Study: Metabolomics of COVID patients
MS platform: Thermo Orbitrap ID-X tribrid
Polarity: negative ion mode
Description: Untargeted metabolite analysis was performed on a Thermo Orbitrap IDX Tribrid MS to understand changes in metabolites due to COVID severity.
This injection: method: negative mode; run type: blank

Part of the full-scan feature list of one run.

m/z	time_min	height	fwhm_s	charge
89.0225	8.41	7.2e5	3	-
148.9492	8.42	2.0e4	7	-
207.9266	8.43	2.3e5	3	-
370.0002	8.43	3.1e4	6	-
112.9850	8.44	2.9e4	5	-
97.9293	8.44	1.1e5	53	-
222.9453	8.44	3.2e4	262	-
96.9581	8.46	7.8e4	82	-
148.9491	8.48	2.0e4	8	-
193.9476	8.48	2.6e4	210	-
89.0236	8.48	1.7e4	6	-
98.9823	8.48	1.5e4	294	-
195.9432	8.49	2.2e4	170	-
207.9266	8.50	2.4e5	3	-
370.0004	8.51	2.7e4	16	-
89.0238	8.51	1.5e4	5	-
89.0226	8.54	7.5e5	3	-
207.9266	8.55	2.4e5	4	-
98.9371	8.58	1.3e5	64	-
205.9312	8.59	1.5e4	58	-
177.9530	8.60	6.3e4	268	-
89.0226	8.62	7.1e5	5	-
68.9943	8.62	1.1e5	16	-
271.9232	8.62	1.5e4	206	-
207.9266	8.64	2.4e5	7	-
116.9189	8.64	3.8e4	83	-
89.0226	8.66	6.9e5	5	-
148.9492	8.67	1.9e4	5	-
207.9266	8.69	2.3e5	3	-
180.9693	8.69	2.0e5	439	-
148.9491	8.70	2.0e4	3	-
89.0226	8.74	6.9e5	3	-
370.0005	8.76	2.8e4	5	-
351.8969	8.76	2.6e4	162	-
89.0226	8.79	6.5e5	2	-
117.9261	8.80	5.4e5	56	-
98.9371	8.80	1.3e5	12	-
207.9266	8.81	2.4e5	15	-
211.9133	8.81	4.3e4	272	-
148.9492	8.81	2.2e4	10	-
114.9492	8.82	1.7e4	40	-
97.9293	8.83	1.1e5	10	-
370.0001	8.83	2.4e4	6	-
89.0226	8.86	6.1e5	3	-
89.0226	8.88	7.1e5	5	-
101.9389	8.88	3.0e4	27	-
370.0003	8.88	2.3e4	5	-
336.8484	8.89	2.0e4	251	-
68.9943	8.92	1.0e5	4	-
222.8358	8.92	1.9e4	127	-
97.9293	8.93	1.1e5	13	-
369.9998	8.95	2.0e4	3	-
68.9943	8.96	1.1e5	9	-
148.9492	8.96	1.9e4	5	-
98.9371	8.97	1.3e5	5	-
219.9466	8.99	4.3e4	254	-
101.9317	9.01	2.8e5	4	-
89.0226	9.01	6.6e5	5	-
89.0226	9.04	6.3e5	3	-
116.9234	9.06	2.8e4	5	-
370.0001	9.07	2.2e4	10	-
348.0435	9.08	3.1e4	15	-
187.0934	9.09	1.2e5	14	-
89.0226	9.10	5.8e5	3	-
200.8544	9.10	4.2e4	208	-
171.0989	9.12	4.0e5	15	1
203.1243	9.12	3.4e4	15	-
209.0749	9.12	2.2e4	14	-
199.8466	9.12	2.1e4	240	-
370.0001	9.14	2.0e4	5	-
239.0848	9.15	4.3e4	15	-
301.0538	9.16	1.9e4	14	-
97.9293	9.18	1.2e5	26	-
68.9943	9.19	1.2e5	15	-
154.9708	9.19	9.2e4	331	-
89.0238	9.19	2.0e4	2	-
148.9491	9.20	2.1e4	3	-
101.9391	9.23	2.4e4	5	-
101.9279	9.24	1.5e4	203	-
370.0004	9.25	2.3e4	13	-
117.9262	9.27	4.7e5	3	-
289.9279	9.27	2.6e4	215	-
207.9266	9.29	2.1e5	48	-
221.9419	9.29	7.6e5	136	-
130.9437	9.29	1.7e4	3	-
174.9558	9.29	1.4e4	9	-
112.9851	9.30	3.2e4	3	-
148.9492	9.31	2.3e4	5	-
369.9971	9.31	1.4e4	3	-
148.9492	9.35	2.4e4	14	-
101.9316	9.41	3.5e5	9	-
370.0004	9.41	2.2e4	8	-
89.0226	9.42	5.7e5	3	-
116.9279	9.44	1.1e5	3	1
130.9439	9.44	2.1e4	4	-
174.9554	9.44	1.8e4	5	-
130.9434	9.45	1.6e4	4	-
89.0237	9.45	1.5e4	3	-
184.9118	9.47	8.5e4	154	-
118.9243	9.48	1.3e5	35	-
370.0005	9.51	2.1e4	10	-
246.8809	9.52	7.9e4	436	-
101.9317	9.53	3.2e5	2	-
126.9765	9.53	1.5e4	61	-
148.9491	9.57	2.2e4	2	-
97.9293	9.59	1.2e5	6	-
89.0226	9.61	6.0e5	3	-
145.9204	9.61	8.6e4	422	-
98.9371	9.62	1.5e5	56	-
207.9629	9.62	1.6e4	83	-
102.9356	9.62	2.0e4	135	-
275.8999	9.62	1.9e4	250	-
212.9061	9.64	1.9e4	48	-
97.9293	9.65	1.2e5	5	-
142.9258	9.65	3.4e4	351	-
144.9203	9.66	7.9e5	26	1
118.9243	9.67	1.3e5	26	-
101.9220	9.67	6.7e4	290	-
268.8624	9.67	4.7e4	411	-
176.9564	9.67	1.4e4	37	-
370.0003	9.68	2.0e4	5	-
83.9291	9.69	2.3e4	222	-
148.9491	9.69	2.5e4	3	-
128.9257	9.69	1.8e4	190	-
101.9316	9.70	3.7e5	18	-
216.8488	9.70	2.1e4	319	-
200.8765	9.72	4.6e4	291	-
253.9130	9.72	2.2e4	139	-
148.9491	9.72	2.5e4	2	-
113.9238	9.72	2.0e4	213	-
118.9216	9.73	4.4e4	171	-
89.0226	9.74	6.8e5	25	-
114.9317	9.74	2.3e5	109	-
99.9252	9.75	4.7e4	4	-
129.9335	9.76	8.1e4	311	-
214.1402	9.77	2.1e4	10	-
370.0006	9.77	1.8e4	9	-
173.9223	9.78	1.1e5	432	-
290.8472	9.79	1.4e4	70	-
148.9492	9.81	2.8e4	5	-
146.9201	9.82	1.2e5	325	-
204.9520	9.82	1.8e4	127	-
188.9289	9.83	1.5e4	21	-
128.9722	9.84	1.8e4	19	-
89.0225	9.86	5.9e5	3	-
101.9390	9.87	1.4e4	5	-
194.9840	9.88	1.6e4	26	-
116.9278	9.93	6.3e4	4	-
182.9843	9.93	2.5e4	16	-
89.0225	9.93	5.7e5	5	-
201.1087	9.93	6.0e4	12	1
174.9557	9.93	1.5e4	16	-
185.1141	9.96	4.4e4	10	-
257.1336	9.97	1.6e4	27	-
89.0225	9.99	5.2e5	2	-
102.9466	9.99	1.8e4	62	-
112.9850	10.00	2.8e4	3	-
246.9754	10.09	1.5e4	26	-
228.1553	10.10	3.9e4	10	-
324.8748	10.11	2.0e4	76	-
271.1490	10.15	1.6e4	14	-
247.1314	10.15	1.6e4	17	-
316.9792	10.15	1.6e4	10	-
215.0465	10.17	4.4e4	12	-
347.2359	10.17	2.0e4	10	-
385.1605	10.17	1.4e4	11	-
199.1295	10.18	1.5e5	11	1
215.1240	10.18	8.5e4	11	-
259.1491	10.18	1.6e4	15	-
256.9795	10.18	3.6e4	12	-
310.1565	10.18	2.4e4	10	-
243.9414	10.18	1.3e4	64	-
242.1707	10.19	4.2e5	11	1
225.1445	10.19	2.4e4	21	-
238.9890	10.19	2.0e4	21	-
260.9732	10.19	1.7e4	5	-
394.2875	10.19	1.4e4	7	-
278.9807	10.19	1.4e4	16	-
260.9903	10.19	1.3e4	7	-
236.9738	10.20	3.8e4	19	-
287.0058	10.20	2.5e4	27	-
209.1499	10.21	3.2e4	13	-
232.9265	10.21	1.6e4	68	-
256.9988	10.21	1.4e4	7	-
305.0750	10.21	3.7e4	11	-
274.9698	10.21	3.5e4	13	-
182.9842	10.21	2.2e4	5	-
231.1549	10.21	1.9e4	11	-
255.1544	10.21	1.9e4	12	-
273.1646	10.21	1.9e4	10	-
357.1838	10.21	1.6e4	11	-
301.1588	10.21	1.5e4	13	-
253.1387	10.22	4.0e4	13	-
112.9849	10.22	3.0e4	13	-
293.1727	10.22	2.2e4	6	-
288.9849	10.22	1.9e4	11	-
130.9439	10.22	1.7e4	4	-
262.9312	10.22	1.3e4	7	-
261.1468	10.23	1.8e4	13	-
304.2061	10.23	7.5e4	11	-
